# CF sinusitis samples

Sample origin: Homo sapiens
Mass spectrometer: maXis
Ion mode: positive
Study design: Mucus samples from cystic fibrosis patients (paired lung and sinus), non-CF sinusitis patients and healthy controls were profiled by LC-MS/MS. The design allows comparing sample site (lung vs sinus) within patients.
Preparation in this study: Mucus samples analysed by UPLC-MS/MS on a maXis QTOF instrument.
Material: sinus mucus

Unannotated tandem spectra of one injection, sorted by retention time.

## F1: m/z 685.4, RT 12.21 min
150.1 [161]
159.0 [480]
227.0 [449]
237.1 [244]
244.9 [227]
264.2 [222]
282.0 [270]
286.9 [201]
298.9 [222]
317.2 [227]
325.2 [170]
336.9 [393]
343.0 [188]
343.2 [275]
353.0 [222]
362.9 [244]
401.9 [179]
404.9 [227]
411.9 [175]
469.2 [244]
469.9 [188]
472.9 [166]
479.3 [249]
482.5 [179]
483.4 [209]
523.8 [188]
560.9 [236]
592.5 [161]
614.9 [201]
620.5 [227]
624.9 [214]
634.8 [253]
682.6 [336]
685.4 [999]
685.5 [161]
685.6 [179]

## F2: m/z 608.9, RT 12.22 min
104.0 [115]
130.0 [326]
131.0 [80]
135.0 [219]
159.0 [119]
174.9 [205]
198.0 [100]
201.0 [999]
202.0 [123]
203.0 [115]
227.0 [273]
228.0 [127]
255.1 [82]
266.0 [187]
267.0 [94]
268.9 [141]
271.0 [98]
276.9 [90]
281.3 [86]
282.3 [121]
334.2 [92]
334.9 [76]
336.9 [113]
351.2 [102]
404.9 [113]
405.9 [141]
415.0 [88]
424.9 [113]
489.3 [92]
511.1 [82]
522.6 [135]
537.2 [107]
565.6 [74]
589.3 [109]
608.6 [78]
608.6 [94]

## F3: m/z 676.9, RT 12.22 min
159.0 [283]
201.0 [535]
227.0 [937]
228.0 [274]
266.0 [893]
269.0 [389]
271.0 [557]
310.0 [239]
336.9 [902]
337.0 [354]
337.9 [305]
362.9 [345]
401.9 [557]
403.0 [195]
404.9 [999]
407.0 [234]
427.1 [234]
430.9 [469]
454.9 [203]
469.9 [243]
469.9 [371]
471.2 [256]
472.9 [517]
475.0 [473]
487.2 [314]
515.7 [230]
540.9 [349]
554.9 [212]
566.9 [203]
570.9 [225]
631.0 [265]
636.9 [186]
659.4 [199]
661.7 [248]
663.4 [208]
676.9 [243]

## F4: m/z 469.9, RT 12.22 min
130.0 [999]
131.0 [195]
132.5 [200]
134.0 [171]
143.0 [190]
144.1 [314]
159.0 [790]
160.9 [119]
171.0 [266]
198.0 [476]
200.5 [90]
201.0 [366]
205.1 [185]
227.0 [404]
228.2 [133]
266.0 [490]
296.2 [252]
310.9 [166]
313.1 [195]
326.3 [209]
330.1 [181]
333.3 [205]
336.9 [205]
338.4 [243]
357.1 [233]
361.2 [190]
390.2 [228]
399.2 [219]
403.3 [224]
436.5 [52]
442.8 [124]
467.2 [285]
467.3 [252]
467.5 [166]
468.3 [214]

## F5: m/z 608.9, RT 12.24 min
130.0 [191]
135.0 [236]
159.0 [84]
159.0 [101]
161.1 [88]
193.1 [90]
198.0 [123]
200.7 [95]
201.0 [999]
201.6 [86]
202.0 [147]
203.0 [81]
203.1 [97]
208.9 [97]
220.0 [81]
227.0 [268]
228.0 [84]
246.9 [88]
249.1 [106]
268.3 [97]
283.3 [82]
293.1 [115]
301.2 [84]
319.2 [90]
323.2 [88]
336.9 [115]
355.1 [103]
389.1 [93]
406.9 [81]
417.2 [84]
434.9 [82]
441.2 [95]
447.0 [105]
531.0 [88]
608.7 [106]
609.1 [90]

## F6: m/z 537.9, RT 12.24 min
91.0 [237]
130.0 [716]
133.0 [249]
159.0 [383]
175.0 [283]
198.0 [333]
201.0 [999]
208.0 [245]
227.0 [180]
237.2 [172]
258.3 [195]
261.1 [172]
266.0 [524]
268.0 [184]
269.0 [176]
282.3 [207]
282.3 [234]
283.3 [172]
301.2 [172]
306.2 [149]
310.9 [145]
327.1 [199]
336.9 [207]
347.2 [153]
353.9 [214]
366.9 [149]
408.9 [168]
463.2 [218]
469.2 [165]
482.5 [214]
505.3 [272]
513.3 [180]
535.3 [188]
535.4 [161]
535.5 [222]
538.3 [210]

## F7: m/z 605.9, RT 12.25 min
117.1 [163]
129.0 [151]
130.0 [418]
135.0 [139]
159.0 [595]
174.9 [107]
198.0 [197]
201.0 [999]
201.4 [131]
202.0 [134]
216.9 [174]
222.0 [105]
227.0 [738]
228.0 [110]
242.9 [186]
266.0 [285]
269.0 [122]
310.9 [226]
335.0 [116]
336.9 [142]
362.9 [125]
399.3 [119]
421.3 [177]
426.1 [154]
434.9 [128]
435.9 [119]
442.3 [99]
473.2 [136]
479.2 [125]
488.8 [119]
503.9 [168]
571.1 [128]
588.6 [105]
603.4 [171]
604.4 [119]
605.5 [122]

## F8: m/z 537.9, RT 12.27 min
91.0 [188]
108.0 [160]
130.0 [476]
133.0 [129]
159.0 [283]
193.1 [120]
199.0 [138]
201.0 [999]
203.2 [114]
209.1 [145]
223.1 [148]
227.0 [267]
251.1 [172]
254.3 [135]
255.3 [123]
266.0 [181]
267.1 [114]
272.1 [83]
282.3 [132]
282.3 [203]
291.9 [154]
298.9 [151]
301.4 [74]
333.1 [108]
337.0 [123]
380.4 [114]
389.0 [111]
490.8 [77]
491.3 [148]
492.6 [145]
515.4 [194]
534.6 [95]
535.3 [129]
535.5 [172]
537.6 [92]
537.6 [280]

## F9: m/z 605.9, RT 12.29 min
91.0 [122]
130.0 [201]
144.9 [103]
159.0 [177]
160.0 [135]
163.1 [135]
198.0 [133]
200.0 [118]
201.0 [999]
227.0 [350]
239.1 [97]
266.0 [475]
268.9 [103]
269.1 [93]
271.0 [110]
294.9 [99]
298.9 [122]
303.1 [103]
309.1 [106]
310.9 [154]
332.2 [103]
336.9 [412]
338.2 [93]
352.9 [103]
398.9 [97]
403.0 [110]
405.1 [108]
447.9 [110]
458.0 [112]
508.9 [99]
527.3 [114]
563.8 [110]
596.8 [103]
603.4 [118]
603.5 [112]
606.3 [114]

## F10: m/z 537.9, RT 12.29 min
130.0 [422]
131.0 [213]
133.0 [194]
159.0 [513]
160.0 [174]
162.9 [162]
193.1 [134]
198.0 [403]
199.0 [146]
201.0 [999]
220.9 [134]
227.0 [612]
235.1 [142]
240.3 [194]
254.3 [115]
255.1 [253]
258.3 [221]
266.0 [158]
267.0 [150]
282.3 [201]
282.3 [194]
284.3 [257]
293.2 [284]
302.9 [209]
336.9 [186]
367.9 [197]
398.9 [170]
400.9 [166]
473.2 [209]
488.9 [229]
493.1 [122]
522.5 [134]
535.3 [249]
535.6 [122]
536.3 [142]
537.6 [134]

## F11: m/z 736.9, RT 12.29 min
159.0 [266]
201.0 [451]
227.0 [999]
230.9 [320]
242.9 [451]
271.0 [364]
336.9 [266]
362.9 [581]
421.2 [348]
430.9 [684]
434.9 [299]
447.9 [315]
452.9 [293]
457.9 [315]
465.1 [244]
466.2 [255]
469.9 [250]
498.9 [299]
501.0 [353]
504.2 [217]
509.6 [380]
510.3 [223]
561.9 [282]
566.9 [261]
600.8 [223]
614.9 [212]
634.9 [293]
646.8 [233]
666.9 [331]
667.5 [852]
668.6 [304]
668.9 [233]
670.9 [239]
702.9 [342]
733.8 [228]
734.8 [348]

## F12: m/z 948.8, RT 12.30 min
66.6 [226]
135.1 [242]
139.9 [295]
159.0 [419]
201.0 [263]
227.0 [999]
228.0 [274]
243.9 [247]
266.0 [236]
271.0 [344]
293.2 [220]
294.9 [575]
362.9 [242]
401.9 [344]
430.9 [306]
472.9 [430]
537.9 [242]
540.9 [290]
566.9 [263]
567.9 [263]
573.9 [290]
608.9 [526]
611.9 [236]
648.6 [317]
655.3 [226]
673.9 [360]
674.9 [306]
676.9 [500]
678.9 [236]
741.9 [354]
744.8 [236]
745.8 [247]
792.3 [258]
797.4 [220]
801.8 [226]
809.9 [247]

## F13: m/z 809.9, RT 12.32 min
135.0 [98]
135.1 [194]
150.1 [999]
151.1 [198]
208.0 [113]
227.0 [271]
242.9 [90]
266.0 [96]
294.9 [111]
310.0 [107]
336.9 [135]
337.0 [111]
338.9 [94]
362.9 [158]
381.3 [87]
401.9 [316]
404.9 [100]
404.9 [92]
430.9 [96]
438.2 [107]
472.9 [166]
498.9 [141]
537.9 [81]
540.9 [130]
541.9 [103]
566.9 [126]
567.9 [98]
605.9 [87]
608.9 [132]
630.8 [94]
647.6 [94]
651.9 [85]
673.9 [88]
675.6 [92]
676.9 [117]
739.6 [113]

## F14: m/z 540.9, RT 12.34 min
67.3 [175]
130.0 [310]
198.0 [198]
201.0 [999]
203.0 [160]
227.0 [517]
230.9 [147]
254.3 [128]
266.0 [587]
267.0 [137]
268.0 [153]
268.9 [144]
270.0 [182]
271.0 [431]
282.3 [182]
310.9 [124]
335.0 [185]
335.0 [128]
336.9 [709]
338.0 [147]
339.2 [163]
340.0 [172]
340.3 [131]
378.9 [137]
401.3 [150]
424.9 [188]
427.0 [121]
434.9 [124]
466.9 [182]
478.5 [163]
496.9 [144]
503.8 [144]
534.9 [134]
538.4 [124]
540.8 [124]
541.1 [223]

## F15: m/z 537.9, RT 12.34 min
91.0 [257]
116.1 [181]
130.0 [379]
131.0 [257]
135.0 [190]
159.0 [948]
163.9 [198]
198.0 [430]
201.0 [999]
221.1 [266]
227.0 [207]
228.0 [257]
248.9 [211]
252.9 [156]
254.3 [181]
255.3 [185]
266.0 [460]
282.3 [223]
283.3 [160]
293.1 [198]
304.2 [236]
305.2 [177]
368.1 [215]
370.1 [207]
387.3 [160]
398.9 [160]
422.2 [156]
450.5 [219]
481.3 [160]
492.6 [245]
504.3 [185]
534.6 [219]
535.3 [198]
536.3 [164]
537.6 [148]
537.6 [325]

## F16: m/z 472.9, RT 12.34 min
135.0 [410]
159.0 [677]
174.9 [238]
176.0 [196]
198.0 [472]
199.0 [176]
201.0 [999]
202.0 [92]
211.1 [192]
227.0 [297]
237.0 [113]
266.0 [385]
267.5 [59]
270.3 [242]
271.0 [251]
272.0 [67]
294.9 [293]
298.9 [105]
336.9 [167]
337.2 [176]
341.2 [176]
350.9 [301]
434.2 [180]
437.3 [130]
442.4 [209]
448.3 [121]
453.3 [201]
466.8 [196]
468.1 [42]
471.1 [113]
471.3 [201]
473.3 [155]

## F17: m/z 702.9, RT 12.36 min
130.0 [28]
135.0 [30]
159.0 [75]
164.9 [30]
173.1 [25]
201.0 [27]
227.0 [999]
228.0 [52]
229.0 [24]
242.4 [24]
259.0 [28]
266.0 [37]
267.0 [26]
285.1 [24]
294.9 [142]
295.9 [26]
296.9 [25]
299.0 [32]
336.9 [27]
337.3 [32]
342.3 [42]
345.2 [27]
362.9 [164]
363.9 [69]
364.9 [34]
381.3 [31]
411.1 [26]
420.9 [28]
427.3 [35]
430.9 [68]
431.9 [25]
515.9 [28]
565.8 [25]
633.5 [56]
692.8 [30]
700.6 [30]

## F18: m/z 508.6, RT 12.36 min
130.0 [39]
159.0 [40]
163.0 [50]
171.5 [28]
191.1 [39]
198.0 [35]
200.9 [29]
207.1 [44]
227.0 [30]
228.0 [41]
243.9 [34]
252.3 [38]
256.3 [24]
261.1 [32]
270.3 [50]
280.3 [43]
299.2 [46]
320.0 [34]
339.9 [23]
358.8 [22]
374.2 [34]
382.9 [24]
421.2 [39]
435.2 [31]
438.2 [28]
461.3 [55]
464.5 [35]
467.5 [24]
492.6 [34]
505.3 [24]
506.2 [25]
506.3 [37]
506.4 [22]
508.3 [37]
508.6 [999]
508.7 [35]

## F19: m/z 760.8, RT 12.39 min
159.0 [410]
174.9 [199]
184.1 [350]
216.9 [577]
227.0 [999]
241.0 [223]
243.9 [175]
271.0 [195]
288.0 [263]
294.9 [318]
299.2 [235]
310.9 [267]
314.0 [195]
336.9 [386]
337.9 [191]
352.9 [259]
355.0 [207]
362.9 [207]
366.9 [195]
372.0 [179]
375.1 [179]
393.2 [215]
404.9 [438]
405.9 [207]
409.2 [207]
417.9 [187]
420.3 [267]
420.9 [501]
422.9 [215]
430.9 [251]
431.0 [179]
491.2 [211]
570.9 [223]
581.3 [199]
592.8 [318]
761.1 [183]

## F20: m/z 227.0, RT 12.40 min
108.1 [500]
128.1 [388]
135.1 [508]
155.1 [431]
166.1 [465]
167.1 [344]
173.1 [525]
182.1 [500]
183.1 [379]
184.1 [999]
198.1 [336]
210.1 [379]
210.9 [103]
211.1 [500]
225.1 [422]

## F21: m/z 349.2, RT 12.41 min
130.0 [325]
147.0 [337]
164.9 [250]
232.1 [300]
240.1 [206]
275.2 [125]
292.2 [181]
294.1 [206]
349.2 [999]

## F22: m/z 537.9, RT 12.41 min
130.0 [548]
130.1 [136]
133.0 [177]
135.0 [97]
159.0 [160]
172.1 [155]
179.1 [130]
186.2 [149]
198.0 [210]
201.0 [999]
217.1 [163]
223.1 [105]
227.0 [329]
232.9 [111]
235.1 [125]
254.3 [166]
266.0 [221]
267.0 [144]
269.2 [122]
282.3 [152]
282.3 [141]
345.0 [116]
347.2 [100]
350.9 [111]
366.9 [119]
370.1 [149]
371.2 [111]
375.3 [136]
378.2 [180]
405.2 [125]
471.4 [127]
488.9 [116]
535.3 [116]
536.3 [108]
536.4 [163]
538.3 [125]

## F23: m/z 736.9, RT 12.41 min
135.0 [163]
159.0 [163]
160.7 [108]
186.1 [227]
213.1 [114]
227.0 [999]
227.9 [108]
243.1 [157]
262.0 [116]
266.0 [237]
294.9 [116]
298.0 [137]
298.9 [103]
300.2 [114]
346.2 [116]
354.9 [106]
362.9 [114]
375.9 [132]
382.3 [132]
397.0 [170]
420.9 [137]
424.0 [101]
424.9 [101]
438.2 [160]
476.9 [119]
498.9 [163]
498.9 [271]
508.0 [108]
515.8 [178]
551.3 [139]
578.8 [152]
641.8 [106]
652.9 [206]
713.8 [108]
733.6 [103]
736.5 [114]

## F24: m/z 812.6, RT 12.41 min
120.1 [99]
135.1 [84]
150.1 [999]
151.1 [150]
201.0 [152]
227.0 [451]
257.0 [90]
266.0 [247]
268.9 [74]
269.0 [82]
271.0 [87]
288.1 [76]
297.2 [84]
298.0 [85]
336.9 [307]
339.0 [105]
362.9 [183]
365.0 [79]
401.9 [197]
404.9 [127]
407.0 [157]
469.9 [146]
470.9 [76]
472.9 [85]
476.1 [74]
516.0 [79]
537.9 [104]
540.9 [160]
550.1 [82]
611.9 [78]
633.9 [84]
634.9 [104]
673.9 [76]
712.6 [92]
809.5 [74]
809.7 [85]

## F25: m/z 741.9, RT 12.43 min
150.1 [161]
159.0 [192]
175.0 [142]
198.0 [154]
201.0 [416]
227.0 [999]
228.0 [154]
240.9 [158]
251.1 [192]
266.0 [665]
299.0 [139]
305.0 [139]
336.9 [448]
337.9 [139]
339.9 [208]
362.9 [359]
381.3 [139]
383.3 [161]
399.1 [139]
399.2 [135]
402.9 [381]
404.9 [240]
424.9 [142]
446.9 [148]
463.2 [170]
469.9 [195]
498.9 [183]
529.5 [145]
597.5 [145]
610.8 [139]
644.6 [167]
671.8 [142]
675.6 [265]
738.8 [154]
739.5 [145]
741.6 [170]

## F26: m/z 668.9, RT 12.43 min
159.0 [650]
191.0 [147]
201.0 [323]
227.0 [999]
242.9 [183]
243.9 [153]
244.9 [176]
254.3 [137]
282.3 [219]
294.9 [431]
326.9 [127]
352.9 [124]
354.9 [147]
362.9 [467]
395.1 [264]
396.9 [212]
397.9 [144]
404.9 [176]
430.9 [235]
431.0 [144]
438.9 [157]
462.9 [147]
463.9 [196]
464.9 [124]
464.9 [183]
465.2 [173]
467.0 [173]
498.9 [349]
508.6 [137]
514.9 [176]
566.9 [261]
602.5 [131]
634.9 [450]
665.6 [144]
666.6 [157]
666.7 [134]

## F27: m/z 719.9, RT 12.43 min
135.0 [139]
148.0 [147]
159.0 [461]
174.9 [167]
176.0 [155]
201.0 [124]
209.1 [157]
224.7 [121]
227.0 [999]
239.0 [136]
243.9 [206]
245.0 [113]
255.9 [111]
271.0 [136]
294.9 [314]
310.9 [306]
319.3 [121]
336.9 [193]
353.2 [121]
359.2 [139]
361.3 [121]
363.9 [116]
383.0 [136]
446.3 [149]
462.9 [136]
469.9 [232]
488.9 [111]
557.8 [142]
581.5 [183]
606.8 [111]
624.8 [121]
648.6 [149]
650.9 [149]
663.9 [126]
717.5 [131]
719.8 [126]

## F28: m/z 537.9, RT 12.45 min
130.0 [421]
135.0 [201]
136.1 [116]
159.0 [369]
198.0 [150]
199.0 [132]
199.0 [101]
201.0 [999]
216.9 [103]
226.9 [245]
243.9 [114]
252.3 [103]
254.3 [108]
256.3 [119]
266.0 [196]
268.3 [106]
268.9 [142]
282.3 [163]
293.1 [108]
296.3 [147]
298.9 [126]
366.9 [132]
370.9 [129]
389.9 [194]
390.9 [126]
466.9 [126]
491.5 [98]
492.5 [108]
513.3 [186]
521.6 [168]
525.8 [106]
530.8 [116]
534.6 [98]
535.2 [121]
535.6 [95]
537.6 [201]

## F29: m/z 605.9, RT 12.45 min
91.0 [176]
130.0 [391]
150.1 [185]
159.0 [367]
175.1 [146]
198.0 [152]
201.0 [999]
209.1 [149]
227.0 [686]
232.9 [122]
237.1 [143]
242.9 [128]
266.0 [826]
267.0 [242]
268.9 [143]
289.0 [134]
310.9 [134]
327.2 [152]
333.2 [161]
336.9 [161]
352.9 [137]
366.9 [137]
400.9 [143]
404.9 [170]
405.2 [164]
420.9 [164]
469.2 [131]
495.0 [173]
523.4 [134]
541.3 [128]
563.4 [134]
564.6 [140]
603.4 [203]
603.5 [173]
604.3 [182]
606.3 [143]

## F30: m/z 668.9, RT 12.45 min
159.0 [406]
191.0 [166]
200.9 [216]
227.0 [779]
229.0 [228]
231.2 [228]
294.9 [348]
327.9 [170]
352.9 [187]
362.9 [182]
396.9 [170]
404.9 [220]
430.9 [999]
437.9 [182]
455.1 [199]
461.9 [158]
462.9 [216]
465.2 [170]
468.9 [216]
483.8 [211]
498.9 [182]
499.9 [211]
503.9 [211]
534.5 [216]
534.9 [232]
536.9 [158]
565.1 [162]
566.9 [332]
596.8 [191]
602.2 [187]
634.9 [158]
650.9 [174]
655.9 [203]
660.9 [182]
666.5 [187]
668.5 [203]

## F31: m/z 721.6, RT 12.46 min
117.9 [401]
135.0 [493]
137.1 [314]
159.0 [339]
176.0 [450]
201.0 [321]
211.0 [376]
227.0 [999]
243.9 [512]
245.0 [438]
293.2 [395]
294.9 [512]
310.9 [358]
311.9 [327]
315.0 [364]
336.9 [456]
339.0 [549]
349.1 [314]
362.9 [604]
366.9 [314]
378.9 [339]
379.9 [339]
379.9 [432]
381.0 [358]
430.9 [321]
437.2 [333]
446.9 [358]
447.9 [314]
468.9 [308]
473.9 [333]
489.9 [339]
552.5 [370]
634.9 [382]
680.5 [407]
716.8 [314]
721.6 [826]

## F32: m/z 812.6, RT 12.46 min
135.1 [160]
136.1 [105]
150.1 [999]
151.1 [344]
159.0 [199]
173.0 [116]
200.9 [123]
227.0 [401]
228.9 [118]
266.0 [545]
269.0 [114]
271.0 [215]
289.2 [107]
305.2 [125]
307.0 [123]
334.9 [112]
336.7 [114]
336.9 [173]
337.9 [107]
339.0 [120]
362.9 [151]
363.9 [151]
404.9 [318]
405.9 [116]
407.0 [134]
411.2 [112]
430.9 [164]
469.9 [219]
472.9 [188]
474.9 [204]
542.9 [112]
579.9 [103]
675.6 [120]
675.6 [191]
746.5 [107]
810.6 [103]

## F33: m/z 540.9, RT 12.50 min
130.0 [279]
135.0 [177]
140.1 [98]
149.0 [107]
159.0 [215]
175.1 [141]
181.1 [82]
198.0 [183]
199.0 [95]
201.0 [999]
202.0 [90]
203.0 [68]
215.3 [73]
216.9 [72]
227.0 [116]
228.0 [91]
229.1 [66]
252.3 [93]
266.0 [97]
268.0 [106]
269.0 [82]
271.0 [115]
282.3 [72]
282.3 [109]
285.1 [95]
309.2 [95]
321.2 [84]
452.3 [64]
482.5 [88]
492.6 [100]
493.5 [88]
510.4 [131]
537.6 [70]
538.8 [72]
540.9 [127]
541.1 [81]

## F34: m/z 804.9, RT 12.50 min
201.0 [259]
205.0 [196]
227.0 [999]
242.9 [192]
261.1 [259]
295.1 [192]
336.9 [277]
353.1 [263]
362.9 [490]
394.9 [223]
396.9 [178]
397.1 [236]
409.1 [281]
413.3 [236]
415.2 [263]
420.9 [290]
430.9 [232]
431.9 [312]
448.0 [223]
461.9 [290]
462.9 [183]
498.9 [268]
501.9 [210]
530.5 [192]
530.9 [178]
566.9 [201]
599.9 [201]
608.9 [183]
643.2 [277]
648.6 [192]
651.9 [178]
667.9 [178]
669.2 [241]
770.9 [201]
804.6 [214]
804.7 [178]

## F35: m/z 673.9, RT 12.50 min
130.0 [197]
131.0 [125]
159.0 [300]
160.0 [85]
164.1 [112]
198.0 [235]
201.0 [999]
202.0 [127]
210.9 [85]
221.1 [114]
227.0 [485]
228.0 [136]
266.0 [534]
276.9 [150]
291.2 [181]
334.6 [110]
336.9 [637]
371.2 [116]
400.9 [92]
402.9 [89]
404.9 [125]
446.9 [121]
447.9 [103]
469.9 [96]
472.9 [134]
546.8 [114]
573.9 [87]
584.8 [112]
598.8 [110]
606.8 [123]
607.4 [103]
642.9 [96]
670.6 [237]
670.6 [143]
671.4 [105]
671.6 [311]

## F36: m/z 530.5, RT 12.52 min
91.0 [175]
98.6 [46]
130.0 [123]
140.1 [157]
142.0 [117]
159.0 [189]
161.0 [183]
161.1 [152]
162.9 [112]
189.1 [129]
190.9 [163]
201.0 [458]
218.9 [155]
221.1 [160]
222.9 [97]
227.0 [146]
228.0 [143]
230.9 [143]
240.0 [86]
259.0 [157]
277.2 [40]
294.9 [112]
329.2 [80]
332.2 [137]
365.9 [106]
366.9 [140]
405.2 [123]
408.2 [163]
417.4 [140]
459.3 [97]
459.4 [169]
471.4 [112]
485.3 [166]
511.3 [100]
530.5 [999]
530.8 [115]

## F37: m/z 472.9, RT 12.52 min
91.0 [282]
97.6 [123]
130.0 [195]
132.0 [277]
133.0 [210]
134.0 [236]
135.0 [758]
159.0 [246]
162.9 [210]
172.1 [159]
174.9 [184]
191.0 [307]
201.0 [999]
202.0 [179]
203.0 [256]
203.0 [210]
208.1 [302]
228.0 [205]
230.9 [328]
257.9 [190]
271.0 [195]
271.0 [174]
286.1 [282]
288.7 [256]
295.0 [256]
305.1 [215]
330.9 [415]
371.2 [220]
412.3 [205]
416.4 [184]
420.9 [236]
464.2 [256]
470.4 [159]
471.3 [292]
471.3 [215]
473.3 [200]

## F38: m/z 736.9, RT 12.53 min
159.0 [281]
201.0 [375]
227.0 [999]
231.3 [275]
298.0 [287]
336.9 [281]
361.3 [337]
362.9 [749]
363.9 [543]
378.9 [269]
394.9 [312]
396.9 [319]
401.0 [343]
404.3 [275]
410.2 [356]
417.2 [325]
420.9 [256]
430.9 [787]
431.9 [250]
432.9 [269]
463.9 [275]
470.1 [375]
532.9 [312]
566.9 [949]
598.9 [300]
613.8 [393]
643.8 [306]
661.5 [293]
670.6 [281]
702.9 [656]
703.9 [256]
706.9 [293]
734.8 [256]
736.5 [406]
736.6 [269]
736.9 [293]

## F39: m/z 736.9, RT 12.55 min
159.0 [295]
216.9 [198]
227.0 [999]
227.2 [215]
228.0 [184]
289.1 [163]
294.9 [257]
295.9 [146]
326.9 [149]
362.9 [257]
383.3 [191]
398.8 [153]
421.9 [163]
430.9 [257]
432.9 [187]
447.9 [170]
463.9 [146]
466.9 [163]
469.9 [163]
472.9 [153]
479.3 [160]
530.0 [198]
530.5 [146]
532.1 [149]
534.9 [191]
592.3 [166]
667.3 [187]
668.3 [153]
670.6 [222]
671.6 [222]
672.6 [163]
695.4 [212]
733.5 [160]
734.6 [156]
736.9 [219]
737.1 [177]

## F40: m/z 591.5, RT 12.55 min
143.0 [327]
159.0 [235]
197.1 [211]
201.0 [269]
209.1 [259]
216.9 [274]
221.1 [403]
227.0 [207]
235.2 [274]
237.1 [183]
253.0 [207]
271.0 [240]
295.0 [307]
296.9 [216]
301.2 [274]
320.9 [293]
333.1 [298]
336.9 [144]
345.0 [149]
358.9 [264]
362.9 [255]
481.9 [192]
494.6 [240]
501.5 [269]
522.8 [173]
523.3 [178]
530.5 [168]
537.5 [192]
541.5 [221]
544.9 [264]
548.5 [178]
570.9 [274]
576.9 [173]
589.4 [159]
591.4 [159]
591.5 [999]
